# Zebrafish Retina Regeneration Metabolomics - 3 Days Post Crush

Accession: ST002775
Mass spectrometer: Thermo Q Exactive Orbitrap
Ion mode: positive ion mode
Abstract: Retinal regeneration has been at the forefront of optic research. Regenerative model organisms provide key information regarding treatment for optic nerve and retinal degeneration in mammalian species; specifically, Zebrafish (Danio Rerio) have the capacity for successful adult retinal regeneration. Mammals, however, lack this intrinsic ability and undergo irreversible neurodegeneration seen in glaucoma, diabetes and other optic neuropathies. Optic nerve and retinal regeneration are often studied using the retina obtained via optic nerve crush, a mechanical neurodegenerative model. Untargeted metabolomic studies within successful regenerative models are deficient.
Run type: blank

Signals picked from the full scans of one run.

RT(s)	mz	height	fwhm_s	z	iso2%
731	217.112	2.5e4	12	-	-
732	185.117	5.7e4	15	-	-
732	468.389	2.7e4	12	-	-
733	110.060	2.6e4	15	-	-
733	90.063	2.4e4	17	-	-
733	81.045	2.3e4	9	-	-
735	424.362	3.1e4	108	-	-
735	115.964	2.8e4	12	-	-
736	304.931	3.3e4	6	-	-
737	131.974	4.0e4	115	-	-
737	200.183	2.9e4	88	-	-
738	406.328	3.2e4	59	-	-
738	202.973	3.2e4	25	-	-
738	327.077	2.1e4	6	-	-
739	121.101	3.5e4	218	-	-
739	187.096	2.3e4	6	-	-
740	123.044	3.1e4	17	-	-
740	328.915	2.9e4	43	-	-
740	320.287	2.9e4	32	-	-
741	305.899	3.1e4	41	-	-
742	177.979	4.1e4	107	-	-
742	187.133	3.0e4	35	-	-
742	131.070	2.8e4	29	-	-
742	81.018	2.7e4	23	-	-
742	215.980	2.3e4	8	-	-
743	185.117	5.7e4	10	-	-
743	199.001	2.6e4	34	-	-
744	157.973	5.0e4	180	-	-
744	199.096	3.1e4	10	-	-
744	229.143	2.7e4	9	-	-
744	204.138	2.5e4	13	-	-
745	112.956	3.1e4	32	-	-
745	254.211	2.8e4	27	-	-
745	196.169	2.5e4	7	-	-
745	304.931	2.3e4	7	-	-
746	213.138	3.4e4	52	-	-
746	142.086	3.4e4	93	-	-
746	198.185	3.2e4	52	-	-
746	291.998	3.2e4	71	-	-
746	234.178	2.3e4	12	-	-
